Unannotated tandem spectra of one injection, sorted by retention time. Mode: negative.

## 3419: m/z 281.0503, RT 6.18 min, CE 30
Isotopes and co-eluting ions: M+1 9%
89.0227,961
112.9866,1000
142.9971,624
211.9240,501

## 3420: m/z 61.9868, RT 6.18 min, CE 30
61.9868,1000

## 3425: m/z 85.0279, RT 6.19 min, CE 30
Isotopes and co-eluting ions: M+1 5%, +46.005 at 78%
75.4998,988
77.0825,886
77.4726,775
77.9550,882
79.1521,829
80.4105,1000

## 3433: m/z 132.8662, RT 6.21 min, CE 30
51.0090,9
72.9914,17
115.0023,16
130.9260,9
132.8662,1000

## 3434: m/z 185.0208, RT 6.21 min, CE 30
71.0234,104
97.0027,1000
99.0183,221
114.0293,495
125.0228,118
140.0086,353
142.0242,667

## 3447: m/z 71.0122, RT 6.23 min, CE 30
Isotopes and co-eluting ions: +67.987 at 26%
58.5090,110
65.6428,108
71.0123,1000

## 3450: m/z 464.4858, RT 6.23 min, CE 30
74.0231,1000
402.2998,90

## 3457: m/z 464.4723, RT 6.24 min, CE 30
74.0231,1000
116.0718,33
402.3006,87

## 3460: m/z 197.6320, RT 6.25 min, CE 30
55.1697,826
55.3779,847
64.1284,768
66.6222,882
82.9012,1000
92.7620,867
109.2570,983
130.1103,893

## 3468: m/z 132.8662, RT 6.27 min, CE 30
60.4225,28
78.7173,25
94.0855,28
94.4324,26
132.8663,1000

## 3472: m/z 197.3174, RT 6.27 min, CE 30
56.7023,903
62.3828,778
106.4943,805
111.2387,794
131.6141,1000
174.6023,874

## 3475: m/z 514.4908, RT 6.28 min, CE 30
57.1418,1000
57.1454,312
128.5667,281

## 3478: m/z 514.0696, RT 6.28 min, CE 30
514.1019,7
514.2822,1000
514.4257,6
514.4666,7

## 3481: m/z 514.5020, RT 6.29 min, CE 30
514.1390,6
514.2823,1000
514.4265,5
514.4673,9

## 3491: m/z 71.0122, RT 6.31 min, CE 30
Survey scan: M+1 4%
52.3323,60
54.7059,66
54.7338,66
64.5813,68
71.0122,1000

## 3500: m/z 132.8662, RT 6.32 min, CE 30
71.0122,17
72.9913,14
82.4651,12
93.5889,10
132.8661,1000

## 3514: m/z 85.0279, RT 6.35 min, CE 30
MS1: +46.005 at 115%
80.2797,1000
83.5198,852

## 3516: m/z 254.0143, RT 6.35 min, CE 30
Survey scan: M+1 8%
61.9868,1000
222.7779,32
252.3280,30

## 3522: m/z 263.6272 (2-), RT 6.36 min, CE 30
74.0231,703
96.9585,201
263.6273,1000
453.2297,342
454.2322,46

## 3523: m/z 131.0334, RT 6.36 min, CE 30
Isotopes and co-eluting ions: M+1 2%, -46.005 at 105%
63.1613,117
71.0123,164
85.0278,1000
102.5560,127

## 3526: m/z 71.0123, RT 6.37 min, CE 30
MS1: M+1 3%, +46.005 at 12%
53.0018,170
62.4144,42
71.0123,1000

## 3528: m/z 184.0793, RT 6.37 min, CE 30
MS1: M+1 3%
70.9293,118
125.0231,1000
177.0113,137

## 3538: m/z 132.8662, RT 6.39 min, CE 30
53.1972,12
72.9914,14
115.0024,18
132.8662,1000

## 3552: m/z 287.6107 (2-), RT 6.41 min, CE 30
96.9585,403
201.5170,13
287.6105,1000
304.2059,14
478.2610,186

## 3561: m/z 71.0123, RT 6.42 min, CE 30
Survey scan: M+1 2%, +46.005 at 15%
50.5669,26
53.0017,56
62.7566,28
68.9962,33
71.0122,1000

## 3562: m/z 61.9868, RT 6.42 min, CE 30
61.9868,1000

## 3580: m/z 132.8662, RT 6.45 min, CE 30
72.9913,17
102.0391,10
121.8409,10
132.8662,1000

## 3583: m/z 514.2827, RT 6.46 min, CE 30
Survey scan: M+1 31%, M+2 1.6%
61.0193,9
165.8382,10
245.0453,9
514.2822,1000

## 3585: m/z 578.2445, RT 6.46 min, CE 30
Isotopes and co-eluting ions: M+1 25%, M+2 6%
498.2879,1000

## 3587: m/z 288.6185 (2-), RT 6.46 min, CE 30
72.1526,13
72.1574,6
96.9585,121
288.6184,1000
480.2769,50
481.2812,10

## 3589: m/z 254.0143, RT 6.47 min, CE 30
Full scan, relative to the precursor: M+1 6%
61.9868,1000

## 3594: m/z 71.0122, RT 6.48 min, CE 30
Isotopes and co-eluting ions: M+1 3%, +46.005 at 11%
53.0018,128
62.5317,29
63.3768,32
67.3142,30
68.9968,30
71.0122,1000

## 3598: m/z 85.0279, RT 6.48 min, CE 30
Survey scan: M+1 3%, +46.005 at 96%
58.8415,1000

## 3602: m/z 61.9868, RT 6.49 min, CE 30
61.9868,1000

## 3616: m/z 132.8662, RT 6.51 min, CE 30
62.9205,9
72.9916,16
76.1309,10
132.8662,1000

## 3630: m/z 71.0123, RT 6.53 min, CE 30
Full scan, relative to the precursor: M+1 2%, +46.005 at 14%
53.0017,74
54.4512,29
64.3328,31
71.0122,1000

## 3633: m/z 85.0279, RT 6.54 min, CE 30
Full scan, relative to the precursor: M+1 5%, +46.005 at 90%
85.0026,1000
85.3312,434

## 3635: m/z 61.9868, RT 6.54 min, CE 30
61.9868,1000

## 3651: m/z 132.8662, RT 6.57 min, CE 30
60.9708,11
72.9914,13
108.8902,13
132.8662,1000

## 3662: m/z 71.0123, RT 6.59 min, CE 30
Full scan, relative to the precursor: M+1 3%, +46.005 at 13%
53.0019,169
66.3929,35
68.9966,44
71.0122,1000

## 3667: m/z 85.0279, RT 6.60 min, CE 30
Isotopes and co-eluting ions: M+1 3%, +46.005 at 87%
50.2776,988
54.1481,940
71.0462,1000
82.7393,962

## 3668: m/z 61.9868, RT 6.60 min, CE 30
61.9868,1000

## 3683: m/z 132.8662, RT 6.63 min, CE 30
72.9914,17
95.2723,12
132.8662,1000

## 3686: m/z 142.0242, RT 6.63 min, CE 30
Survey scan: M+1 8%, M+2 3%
59.8387,870
59.8550,979
61.1399,890
68.1754,1000
86.7582,816
102.6019,905

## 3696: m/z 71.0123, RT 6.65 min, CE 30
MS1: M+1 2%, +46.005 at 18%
53.0018,70
54.8185,34
55.1314,38
55.6557,35
58.9798,35
61.4603,45
63.0353,42
65.6714,43
66.2589,37
71.0123,1000

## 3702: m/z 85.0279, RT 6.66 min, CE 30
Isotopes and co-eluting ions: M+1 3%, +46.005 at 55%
53.7705,901
71.0810,1000

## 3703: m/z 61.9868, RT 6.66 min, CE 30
61.9868,1000

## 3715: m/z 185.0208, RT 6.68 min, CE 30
69.0078,30
71.0235,112
97.0027,1000
99.0183,234
114.0292,466
125.0230,317
140.0090,268
142.0241,619

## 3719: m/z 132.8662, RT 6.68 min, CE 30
108.9285,13
115.0017,21
127.1263,11
132.8662,1000

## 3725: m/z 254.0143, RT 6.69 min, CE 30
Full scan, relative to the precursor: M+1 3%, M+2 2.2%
61.9868,1000
199.9894,47

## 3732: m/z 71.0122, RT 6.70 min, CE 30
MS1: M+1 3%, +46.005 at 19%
53.0019,95
56.2478,57
59.6362,51
61.5983,48
71.0122,1000

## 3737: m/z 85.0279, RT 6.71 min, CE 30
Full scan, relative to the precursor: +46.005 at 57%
75.8674,1000

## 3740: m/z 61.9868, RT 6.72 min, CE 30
61.9868,1000

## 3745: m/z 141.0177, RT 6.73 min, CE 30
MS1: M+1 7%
55.2196,221
98.8917,263
141.0184,1000

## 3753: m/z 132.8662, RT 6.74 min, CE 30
53.5038,10
89.9583,10
132.8662,1000

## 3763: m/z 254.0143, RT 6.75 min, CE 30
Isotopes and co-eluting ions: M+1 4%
56.5946,34
61.9868,1000
83.3408,45
92.6385,35
167.0523,41
225.6440,37

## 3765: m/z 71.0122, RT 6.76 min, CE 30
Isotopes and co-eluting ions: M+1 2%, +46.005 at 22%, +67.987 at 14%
53.0017,71
53.3131,56
54.1977,53
54.4064,69
71.0122,1000

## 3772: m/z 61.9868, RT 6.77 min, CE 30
61.9868,1000

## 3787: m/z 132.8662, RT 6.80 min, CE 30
78.3618,10
115.3714,14
132.8662,1000

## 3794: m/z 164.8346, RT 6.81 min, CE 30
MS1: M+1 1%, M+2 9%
75.0072,6
121.0278,10
164.8347,1000

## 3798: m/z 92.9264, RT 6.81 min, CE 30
73.5641,45
76.2485,39
77.0830,39
92.9264,1000

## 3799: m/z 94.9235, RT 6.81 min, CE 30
50.2050,59
76.9682,279
87.8495,62
94.9234,1000

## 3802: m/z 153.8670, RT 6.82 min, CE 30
145.0165,10
153.8670,1000

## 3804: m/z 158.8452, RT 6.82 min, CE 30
51.8743,15
57.3739,15
58.1245,15
75.9860,14
88.6616,15
135.6330,18
158.8451,1000

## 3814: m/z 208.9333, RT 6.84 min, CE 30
92.9263,42
99.0072,108
112.9864,203
142.9971,1000
173.0072,217

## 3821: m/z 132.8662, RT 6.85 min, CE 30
115.9190,74
120.0396,18
132.8662,1000

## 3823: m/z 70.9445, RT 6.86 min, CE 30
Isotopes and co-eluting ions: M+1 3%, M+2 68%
54.0970,951
54.8240,1000
56.2376,938
57.3253,818

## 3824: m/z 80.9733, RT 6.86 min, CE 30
57.8332,1000

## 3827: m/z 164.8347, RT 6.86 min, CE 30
60.0049,5
75.0071,11
137.0495,6
154.8865,5
164.8353,1000

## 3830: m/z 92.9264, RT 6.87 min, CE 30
56.6926,67
67.4986,80
73.3876,70
87.3960,69
92.9265,1000

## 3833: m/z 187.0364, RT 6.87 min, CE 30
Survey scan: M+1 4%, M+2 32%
62.9943,1000
68.7807,885
79.3496,950
113.2169,946

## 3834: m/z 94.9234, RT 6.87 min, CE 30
68.9341,133
76.9685,334
94.9236,1000

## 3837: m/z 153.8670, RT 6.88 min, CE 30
57.9025,19
111.3682,16
153.8670,1000

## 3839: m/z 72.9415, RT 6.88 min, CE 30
56.7265,1000
61.8367,915

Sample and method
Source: Homo sapiens
Mass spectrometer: Thermo Q Exactive Plus Orbitrap
Study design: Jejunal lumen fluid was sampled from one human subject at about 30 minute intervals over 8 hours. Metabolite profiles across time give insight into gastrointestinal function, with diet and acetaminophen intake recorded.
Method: HILIC, negative mode
Material: jejunum lumen supernatant
Time: time point 5
This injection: factor: Time point 5
Title: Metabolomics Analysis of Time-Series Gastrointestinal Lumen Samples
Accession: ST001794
